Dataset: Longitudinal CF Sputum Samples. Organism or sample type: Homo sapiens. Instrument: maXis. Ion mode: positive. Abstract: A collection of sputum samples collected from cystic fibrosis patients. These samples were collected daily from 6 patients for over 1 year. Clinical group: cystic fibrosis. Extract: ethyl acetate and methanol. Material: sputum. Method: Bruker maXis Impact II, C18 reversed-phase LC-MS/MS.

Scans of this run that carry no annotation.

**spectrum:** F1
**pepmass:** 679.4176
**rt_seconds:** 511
m/z|相対強度
679.4156|999
565.4383|50
561.0028|49
537.5225|47
529.3097|73
505.2479|49
496.4274|61
495.4008|81
495.2904|57
490.3148|48
478.3338|54
399.7681|56
349.3495|52
345.1966|60
339.2204|78
324.1800|48
301.1541|53
285.1342|49
282.2760|87
269.1239|53
264.2714|50
227.1270|62
185.0801|119
184.0731|886
169.0692|53
167.1445|51
124.9981|64
109.1031|55
END

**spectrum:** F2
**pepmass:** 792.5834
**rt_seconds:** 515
m/z|相対強度
792.5916|59
790.6264|25
790.5483|22
789.6158|35
788.6115|28
736.5367|29
735.5255|117
733.5096|53
607.5554|65
606.5527|325
605.5472|734
604.5439|57
603.5390|41
354.2963|21
352.2837|63
341.3017|30
339.2879|59
265.2509|31
186.0767|29
185.0751|110
184.0727|999
146.9812|31
END

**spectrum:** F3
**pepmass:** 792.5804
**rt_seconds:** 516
m/z|相対強度
789.6145|51
788.6027|32
736.5251|24
735.5284|67
734.5145|21
733.5114|26
653.5541|28
607.5549|92
606.5519|381
605.5472|918
604.5349|58
603.5413|58
341.3022|43
339.2892|26
267.2690|35
265.2517|41
247.2448|21
186.0790|26
185.0763|111
184.0728|999
146.9819|52
END

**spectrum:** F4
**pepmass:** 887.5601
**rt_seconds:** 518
m/z|相対強度
885.5446|70
884.7522|49
636.8578|41
630.5928|73
629.6551|54
629.5408|307
628.5387|348
627.5353|999
627.3503|49
610.4132|42
553.4344|46
442.8744|38
422.2737|43
395.3273|41
341.3022|276
285.2836|41
283.0164|231
267.2633|37
243.1061|37
203.1835|37
185.0753|39
184.0733|465
175.1459|53
171.1209|41
163.1509|65
143.0826|41
111.1148|40
91.0569|90
END

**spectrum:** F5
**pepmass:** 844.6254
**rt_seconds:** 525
m/z|相対強度
844.6188|181
842.6477|40
841.5207|42
789.5771|59
787.5804|43
786.5475|120
785.5461|157
783.5202|44
767.0011|48
699.6666|42
665.5628|42
661.5435|55
660.5885|55
659.5901|70
657.5722|40
655.5839|48
587.2115|39
577.5389|45
463.2975|48
459.2388|41
446.2930|57
391.2771|40
305.9762|36
270.0189|42
185.0735|36
184.0750|999
146.9833|45
86.0968|52
END

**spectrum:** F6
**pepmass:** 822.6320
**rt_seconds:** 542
m/z|相対強度
822.6310|267
820.6177|307
819.6091|75
818.6025|91
766.5765|31
765.5709|65
764.5666|45
763.5571|104
762.5419|93
761.5449|209
760.5334|76
759.5289|52
637.5486|42
636.5380|30
616.5694|37
615.5630|47
613.5641|21
185.0781|34
184.0735|999
146.9820|93
END

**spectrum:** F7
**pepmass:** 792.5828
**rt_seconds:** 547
m/z|相対強度
792.5875|70
790.6284|33
789.6167|32
788.6210|48
736.5304|45
735.5291|118
734.5214|22
733.5105|65
607.5574|60
606.5526|171
605.5488|331
604.5374|33
587.5370|20
341.3042|33
339.2872|26
185.0768|79
184.0732|999
146.9813|41
END

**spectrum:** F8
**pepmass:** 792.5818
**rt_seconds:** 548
m/z|相対強度
792.5886|49
790.6232|25
789.6116|31
788.6085|31
736.5331|23
735.5244|84
733.5073|54
611.5448|30
607.5530|34
606.5518|168
605.5479|395
603.5364|31
589.5570|28
352.2833|22
265.2487|20
185.0763|66
184.0729|999
146.9831|43
END

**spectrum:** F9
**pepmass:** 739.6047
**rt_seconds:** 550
m/z|相対強度
736.5716|51
684.5104|25
683.4913|27
681.4886|20
679.4523|26
603.5215|20
602.5228|36
601.5168|77
599.4926|23
537.5222|30
385.2310|21
382.2995|48
381.2956|270
378.2699|22
362.2689|42
337.2735|20
186.0770|69
185.0761|243
184.0730|999
164.0035|26
146.9863|43
133.1014|22
END

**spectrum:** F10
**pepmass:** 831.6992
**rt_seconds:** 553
m/z|相対強度
831.7051|28
829.6785|44
828.6822|119
827.6686|35
776.6038|25
774.5716|24
651.5278|25
649.5186|22
186.0763|25
185.0758|143
184.0738|999
END

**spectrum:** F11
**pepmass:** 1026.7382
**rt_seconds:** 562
m/z|相対強度
1026.7350|999
1023.7756|193
824.6673|70
796.5491|94
782.5571|113
745.3282|87
735.5311|100
726.5229|118
725.5659|82
684.4952|76
362.2676|87
348.2814|122
END

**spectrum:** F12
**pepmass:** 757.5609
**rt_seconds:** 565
m/z|相対強度
757.5583|59
615.5694|23
614.5599|32
613.5579|37
392.2920|21
363.2889|42
362.2733|21
361.2734|26
339.2867|32
337.2746|22
185.0768|32
184.0737|999
END

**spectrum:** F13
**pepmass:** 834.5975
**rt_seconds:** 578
m/z|相対強度
834.5962|357
832.5786|169
816.5818|93
777.6024|53
777.5460|95
776.5898|89
776.5203|91
775.5185|156
774.5635|64
774.5004|57
773.4979|65
653.5411|103
652.5952|73
652.5352|71
651.5311|145
649.5134|114
627.5279|58
493.4783|124
492.4745|425
474.4688|78
389.3020|65
361.2747|97
265.2688|65
264.2673|189
236.2382|115
185.0776|65
184.0734|999
146.9823|206
END

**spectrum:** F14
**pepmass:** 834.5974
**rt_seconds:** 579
m/z|相対強度
834.5982|126
832.7013|29
832.5838|33
817.5792|40
816.5808|199
777.5974|29
777.5324|42
776.6012|26
775.5278|62
651.5275|71
649.5219|36
494.4809|33
493.4790|269
492.4767|999
476.4729|26
475.4678|35
474.4641|157
462.4685|59
361.2705|28
282.2748|46
265.2723|87
264.2675|441
254.2450|38
252.2706|27
236.2372|331
185.0744|37
184.0734|489
146.9821|74
END

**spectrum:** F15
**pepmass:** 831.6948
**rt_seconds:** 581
m/z|相対強度
829.6898|62
828.6840|63
827.6758|31
817.5807|21
816.5797|33
775.5244|22
774.5704|24
651.5333|25
493.4801|20
492.4756|142
361.2738|23
265.2718|25
264.2669|77
236.2372|40
185.0774|109
184.0732|999
END

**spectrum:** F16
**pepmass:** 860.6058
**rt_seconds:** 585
m/z|相対強度
860.5996|39
858.7415|72
858.6418|32
858.5953|46
857.7073|122
856.7244|74
844.6085|31
843.6069|65
842.5981|99
796.5851|41
680.5511|36
674.5087|36
659.3285|35
520.5235|35
519.5663|45
519.4943|281
518.4901|701
500.4798|200
473.3154|51
389.3074|35
385.2760|35
280.2596|37
263.2529|51
262.2525|549
250.2547|83
185.0784|91
184.0727|999
149.1336|38
END

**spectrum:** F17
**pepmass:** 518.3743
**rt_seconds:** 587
m/z|相対強度
475.3346|36
473.3138|152
459.2484|37
419.2552|53
418.2516|117
417.2545|417
406.1785|30
389.2977|32
364.1460|47
363.1934|29
362.2050|148
361.3866|64
361.3201|35
361.1899|999
341.3056|33
306.1320|134
305.1298|192
249.0652|190
189.1609|33
184.0811|111
147.1183|41
124.9963|40
END

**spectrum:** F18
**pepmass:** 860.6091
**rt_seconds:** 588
m/z|相対強度
857.7131|39
856.7133|51
844.6078|26
843.5933|72
842.6036|108
681.5510|22
601.5004|22
520.5045|55
519.4944|220
518.4910|999
501.4838|66
500.4812|113
488.4759|23
283.0245|22
281.2657|40
280.2629|97
265.2697|24
264.2597|36
263.2537|101
262.2522|665
256.2645|24
253.2979|23
250.2511|32
186.0825|26
185.0752|77
184.0733|659
146.9781|24
133.0852|34
END

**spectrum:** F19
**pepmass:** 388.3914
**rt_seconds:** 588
m/z|相対強度
388.3938|340
298.3509|77
297.3390|160
296.3303|999
185.0735|46
184.0701|59
149.0216|178
137.0956|63
122.1100|125
105.9755|57
91.0557|949
END

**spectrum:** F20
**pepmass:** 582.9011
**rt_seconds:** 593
m/z|相対強度
582.8997|999
581.3792|69
579.6610|63
572.4235|109
537.5248|74
447.3017|88
429.2783|78
387.2653|55
379.1636|54
372.2580|67
370.3556|55
369.3514|86
368.3500|424
366.2896|63
328.2655|68
307.2621|98
295.2330|72
289.2481|77
261.1065|99
251.1336|86
232.1966|104
229.1489|61
220.0782|68
174.1564|65
173.1527|200
146.0258|72
117.0986|66
114.0626|58
END

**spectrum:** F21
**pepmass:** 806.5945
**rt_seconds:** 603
m/z|相対強度
803.7054|29
802.6728|60
751.5192|105
750.5062|98
749.5117|293
747.5240|35
747.4911|41
669.6123|26
667.6024|30
627.5244|81
626.5212|50
625.5165|224
624.5739|25
623.5102|26
605.5403|63
604.5477|43
603.5305|38
467.2482|29
385.2701|30
363.2895|32
361.2750|129
339.2874|39
337.2722|32
185.0752|25
184.0725|999
164.9944|27
146.9822|232
123.1159|29
END

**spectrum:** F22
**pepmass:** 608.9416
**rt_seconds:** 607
m/z|相対強度
573.4288|138
544.3705|99
487.3060|125
485.3577|132
430.3025|133
369.2527|153
359.7685|168
353.1860|97
327.3299|221
307.2426|150
291.2217|109
289.2449|120
281.2939|107
270.2129|149
265.1010|160
249.2080|148
233.1700|99
231.1950|275
184.0740|99
177.1327|116
176.1357|130
175.1283|119
174.1610|128
173.1855|159
173.1530|999
118.0950|226
117.0970|107
116.1170|158
END

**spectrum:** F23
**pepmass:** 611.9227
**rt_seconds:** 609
m/z|相対強度
611.9215|999
608.9337|102
603.4030|96
602.4482|103
566.5813|226
565.5651|195
503.3464|78
501.3462|89
487.3305|95
430.2819|118
429.2752|183
369.2553|117
326.2026|106
310.3376|99
297.1622|124
289.2288|91
243.1709|225
234.1725|85
231.1973|134
185.1311|97
184.0819|148
174.1575|83
173.1530|532
118.1201|93
117.0958|165
115.1276|166
115.1106|94
104.1101|112
END

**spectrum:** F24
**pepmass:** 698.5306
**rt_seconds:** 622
m/z|相対強度
696.3960|77
640.4500|112
639.4536|626
638.4500|756
561.5123|77
559.5151|83
516.4564|135
515.5256|67
515.4626|341
514.4609|715
493.4812|83
446.3070|82
364.2569|333
355.0702|79
339.2880|464
338.2769|221
337.2711|999
279.2653|96
263.2343|101
184.0718|313
165.0019|69
153.1723|87
147.1198|115
146.9832|99
136.1221|101
121.0991|83
111.0805|200
109.1003|109
END

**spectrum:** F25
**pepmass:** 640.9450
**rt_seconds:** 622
m/z|相対強度
640.9359|999
639.3206|233
623.7968|154
608.4530|133
562.3588|163
533.5482|267
430.2729|156
429.2811|156
371.2336|145
370.2528|186
367.1698|122
337.2482|160
311.2435|137
308.2559|233
293.1808|158
291.2382|135
253.1396|207
232.1996|342
231.1980|212
203.0515|141
199.1416|160
191.1656|163
175.1261|171
173.1551|454
117.0941|160
115.1119|389
END

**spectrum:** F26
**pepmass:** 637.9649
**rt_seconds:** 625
m/z|相対強度
637.9608|64
636.3604|75
635.9654|64
619.6636|75
544.4285|66
487.3236|98
459.4214|62
405.3280|66
347.2748|67
311.3072|67
299.7405|81
289.2429|62
287.3180|66
268.2955|67
250.2530|107
233.1815|153
232.2020|118
231.1937|142
214.1579|194
180.0848|72
175.1374|107
173.1539|999
159.1396|64
135.0772|72
117.0957|78
116.1161|69
115.1109|191
97.0665|156
END

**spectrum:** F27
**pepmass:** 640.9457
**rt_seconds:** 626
m/z|相対強度
640.9494|999
637.5128|63
624.3142|57
619.6578|100
614.4607|61
486.3403|58
445.3136|109
430.2880|128
387.2711|85
383.1617|64
372.2442|55
371.2315|63
355.3201|59
347.2834|124
313.1871|61
311.2202|191
307.2437|105
293.2113|50
272.7043|79
232.2038|62
198.1150|73
175.1334|52
174.1617|139
173.1804|88
173.1521|193
159.1405|65
115.1126|351
115.0722|76
END

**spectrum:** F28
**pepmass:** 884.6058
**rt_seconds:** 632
m/z|相対強度
884.6097|999
882.7189|11
881.7357|26
878.0552|11
746.4144|14
737.4736|12
608.4101|13
193.0547|16
185.1340|17
184.0752|129
176.9725|21
104.1073|24
END

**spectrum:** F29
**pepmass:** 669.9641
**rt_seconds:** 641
m/z|相対強度
669.9648|999
668.4559|193
667.5819|131
666.9957|202
666.4787|129
661.4457|100
650.6487|96
544.3971|125
529.4685|96
487.4195|110
427.3033|202
371.2418|149
367.1687|113
301.2234|149
279.2220|145
249.1860|120
231.1957|207
221.2351|117
215.1474|107
214.1524|186
185.1362|220
180.0753|117
175.1343|121
174.1551|131
173.1515|149
159.1411|115
144.0729|103
117.0894|135
END

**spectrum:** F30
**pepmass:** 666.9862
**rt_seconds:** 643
m/z|相対強度
666.9854|154
663.4406|232
651.5169|152
600.4453|98
546.3546|157
502.3347|99
481.4284|120
480.3997|109
445.3004|101
427.2893|136
407.3047|136
387.2632|107
359.7629|107
311.2920|189
301.2211|111
272.1918|134
253.1943|113
243.1712|133
233.1757|191
231.1954|230
204.0828|103
199.1432|113
175.1296|184
174.1544|110
173.1532|999
168.0678|248
138.0541|111
117.0926|166
END

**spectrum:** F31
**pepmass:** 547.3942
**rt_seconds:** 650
m/z|相対強度
547.3888|634
530.3615|90
503.2471|91
501.3853|125
445.3905|162
444.3835|316
398.3795|90
356.3167|208
355.3249|171
354.3200|999
339.3110|124
337.3033|101
311.2740|156
296.3331|384
295.3676|84
237.1849|84
219.0864|85
212.1309|87
207.0591|107
206.0604|112
174.1203|99
174.0909|158
166.0828|185
133.1048|127
129.0535|81
121.0872|116
120.0803|82
81.0783|83
END

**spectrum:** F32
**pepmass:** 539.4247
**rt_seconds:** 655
m/z|相対強度
539.4205|388
537.4406|70
536.2983|88
522.3781|58
493.4153|118
437.4135|61
391.2565|74
390.4165|67
381.3332|150
380.3354|367
341.1906|74
337.2986|68
322.3448|60
301.3177|80
299.3012|68
293.1638|61
283.2846|193
282.2753|999
281.2971|166
264.2614|84
222.1195|71
193.0910|62
181.0671|65
172.0764|77
140.1062|74
117.0103|61
97.0150|64
90.0376|85
END

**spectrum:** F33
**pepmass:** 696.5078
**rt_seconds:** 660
m/z|相対強度
693.5604|59
682.5603|712
649.3990|58
559.5031|142
521.5168|54
520.5058|999
514.4697|38
504.5007|54
502.4969|255
490.4925|76
460.2672|61
438.2957|41
364.2560|80
348.2769|62
337.2726|647
305.2817|38
264.2689|650
263.2364|40
256.2632|38
243.1780|38
233.1752|51
231.1879|56
191.1629|63
186.0773|39
185.0774|62
184.0733|223
179.1042|50
173.1541|70
END

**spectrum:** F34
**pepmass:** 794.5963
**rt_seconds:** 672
m/z|相対強度
794.5914|158
792.5840|346
791.5568|27
738.5519|28
737.5344|32
736.5260|110
735.5163|177
734.5766|38
734.5084|195
733.5065|432
719.4765|34
655.5543|32
651.5392|58
611.5397|33
609.5359|44
605.5441|40
587.5347|118
519.2620|28
287.2713|31
185.0754|119
184.0726|999
164.0093|90
146.9822|213
127.1106|35
124.9959|25
121.1013|30
120.9648|28
104.1048|31
END

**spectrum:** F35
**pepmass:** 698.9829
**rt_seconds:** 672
m/z|相対強度
698.9892|191
695.9888|49
682.5537|31
562.5434|40
561.5288|56
560.5111|69
559.5009|217
475.2945|62
460.2824|64
438.2939|58
419.2491|31
417.2504|31
365.2669|36
364.2581|471
363.1657|32
340.2971|35
339.2860|508
338.2788|245
337.2719|999
311.2605|31
279.2643|50
266.2825|60
264.2628|51
263.2305|34
184.0733|450
173.1536|79
149.1341|32
131.0932|38
END

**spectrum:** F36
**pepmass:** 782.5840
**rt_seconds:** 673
m/z|相対強度
780.5805|41
725.5041|44
723.4921|122
643.5901|33
641.5820|29
640.5803|45
639.5632|71
599.5779|26
599.4992|61
577.5671|27
577.5135|45
444.3141|29
390.3079|72
389.3051|118
361.2818|26
339.2899|102
337.2703|139
184.0727|999
164.9908|45
164.0107|34
146.9851|60
133.1099|26
123.1206|26
120.9698|26
109.1013|28
86.1167|28
86.0993|70
81.0675|39
END

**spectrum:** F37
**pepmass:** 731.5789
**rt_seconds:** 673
m/z|相対強度
731.5840|27
729.5237|86
728.5141|87
670.4508|106
669.4537|44
591.5558|23
590.5579|62
589.5571|99
587.5411|88
546.4556|34
545.4554|72
524.4698|44
523.4686|42
393.2978|48
392.2906|72
390.2761|24
340.2899|137
339.2884|425
338.2789|81
337.2717|276
308.2990|55
264.2317|23
185.0726|48
184.0727|999
155.0084|24
146.9833|118
125.0000|26
123.1161|30
END

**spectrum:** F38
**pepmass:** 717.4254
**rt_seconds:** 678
m/z|相対強度
717.4335|134
578.5219|40
577.5078|56
575.5414|32
515.2947|20
498.2785|90
497.2780|289
446.2820|21
441.2101|38
364.1738|26
339.2918|70
194.1632|39
184.0731|999
180.1020|21
146.9827|26
124.9990|23
109.0992|21
END

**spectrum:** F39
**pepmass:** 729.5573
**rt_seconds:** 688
m/z|相対強度
728.0121|676
727.5081|846
726.5441|72
670.4451|117
669.4460|95
591.5744|64
590.5674|61
589.5448|140
588.5334|53
587.5337|99
586.5343|49
545.4478|224
523.4642|127
411.2587|43
398.2728|44
392.2913|104
390.2757|138
340.2921|126
339.2879|677
338.2737|145
337.2753|647
184.0741|999
164.0063|47
149.1378|48
146.9826|135
126.1032|46
120.9647|58
81.0708|55
END

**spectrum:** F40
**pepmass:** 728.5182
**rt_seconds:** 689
m/z|相対強度
728.5159|730
726.5391|368
725.5302|430
725.0318|124
724.5236|134
682.4812|69
681.4691|68
670.4476|75
669.4579|115
589.5511|158
588.5539|70
587.5325|263
586.5266|145
585.5233|256
445.3148|71
394.2949|66
393.2908|102
392.2931|278
391.2758|94
390.2766|120
340.2946|130
339.2865|750
338.2800|180
337.2751|999
305.2833|68
184.0701|269
173.1492|126
164.0067|95
END

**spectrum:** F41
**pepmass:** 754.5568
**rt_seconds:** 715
m/z|相対強度
754.5468|999
752.5520|694
751.5543|308
750.5410|205
708.4955|207
707.4910|258
697.4814|349
695.4734|300
613.5549|327
611.5441|279
429.2857|202
416.2948|207
392.2964|594
389.3008|454
364.2691|228
363.2849|563
362.2799|213
361.2831|734
339.2874|192
338.2794|193
337.2685|248
243.1752|220
233.1790|304
231.1967|305
214.1549|242
184.0736|352
173.1526|434
95.0865|199
END

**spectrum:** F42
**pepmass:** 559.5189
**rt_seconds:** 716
m/z|相対強度
559.5222|999
557.3735|80
393.2182|93
369.1870|75
325.0241|55
317.2076|70
297.1275|57
264.1959|70
149.1326|79
END

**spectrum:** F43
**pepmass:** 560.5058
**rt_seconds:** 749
m/z|相対強度
560.5002|999
503.3889|56
487.2578|54
427.2262|48
417.9736|50
409.1971|71
375.2544|59
371.2005|65
281.2880|59
263.1587|67
248.2414|85
211.0962|72
198.0526|88
193.0848|55
165.1633|84
163.1160|80
107.0749|99
END

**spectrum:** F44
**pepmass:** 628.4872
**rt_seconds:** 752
m/z|相対強度
562.5030|52
561.4996|339
560.5015|999
524.2892|57
467.4031|98
440.3764|59
425.3317|72
419.2387|56
412.3472|51
411.3567|66
367.1721|62
355.0652|50
301.2202|46
295.1537|49
266.2912|62
264.2785|65
251.1820|81
211.0848|64
159.1228|53
156.1393|62
END

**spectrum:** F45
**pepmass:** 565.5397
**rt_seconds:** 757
m/z|相対強度
562.5305|52
547.5285|55
546.5127|42
516.5175|47
362.2089|42
312.3235|45
311.3103|56
310.3128|149
307.2356|63
299.3032|73
295.1533|42
282.2776|239
281.2601|44
280.2614|46
266.2725|83
265.2736|230
264.2678|999
264.1706|65
262.2549|298
253.2765|95
252.2647|193
251.2572|54
250.2664|59
245.2279|46
234.1206|44
191.1066|45
132.1068|45
105.0747|50
END

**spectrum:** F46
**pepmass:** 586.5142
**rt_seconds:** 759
m/z|相対強度
586.5143|999
583.4645|50
583.3525|82
428.1938|64
403.0609|56
372.2643|81
282.2764|63
280.2600|63
269.1440|59
267.3047|72
265.2792|70
265.2486|65
252.2754|63
206.0832|89
181.0838|60
123.1200|88
END

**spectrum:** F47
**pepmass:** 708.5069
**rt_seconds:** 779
m/z|相対強度
708.5021|42
705.4365|27
665.4582|86
664.4520|425
663.4498|766
639.4868|25
610.4019|28
609.3895|54
608.3903|520
607.3851|999
565.5434|23
553.3335|28
552.3269|331
551.4020|50
551.3263|771
496.2636|108
495.3474|27
495.2586|525
439.2001|127
397.1709|20
184.0732|167
END

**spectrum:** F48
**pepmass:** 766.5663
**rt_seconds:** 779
m/z|相対強度
766.5672|502
764.5922|75
763.5720|60
725.5065|72
711.5197|63
709.5018|407
708.4998|179
707.4960|844
695.4384|68
627.5509|63
627.5083|63
625.5056|58
583.4951|194
577.4996|71
563.5462|95
561.5176|101
506.3721|54
185.0765|136
184.0732|999
165.1369|54
164.0049|81
146.9804|153
145.9984|56
138.9815|64
102.0700|55
101.0727|823
98.0763|62
86.0989|148
END

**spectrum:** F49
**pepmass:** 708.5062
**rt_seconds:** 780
m/z|相対強度
708.5090|38
665.4575|100
664.4495|350
663.4482|831
609.3914|80
608.3906|394
607.3877|999
553.3309|70
552.3263|341
551.3233|939
497.2686|22
496.2647|141
495.2632|514
439.2014|63
184.0718|72
END

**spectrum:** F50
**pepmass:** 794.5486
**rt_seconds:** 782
m/z|相対強度
792.5841|287
736.5303|95
735.5787|90
735.5269|154
734.5225|136
733.5161|102
665.4633|46
664.4636|94
663.4467|462
611.5327|50
609.3951|69
608.3917|105
607.3889|281
589.5595|68
552.3268|60
551.3257|135
495.2585|101
358.3163|42
323.2971|53
270.2378|41
198.9762|45
185.0748|51
184.0729|999
146.9803|200
134.1237|42
130.0965|120
128.0802|47
95.0850|61
END

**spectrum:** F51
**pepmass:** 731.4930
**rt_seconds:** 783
m/z|相対強度
688.4454|46
687.4451|179
686.4424|108
663.4557|35
589.5599|29
551.3331|42
390.2735|29
341.2962|20
339.2941|70
337.2720|41
185.0784|27
184.0739|999
END
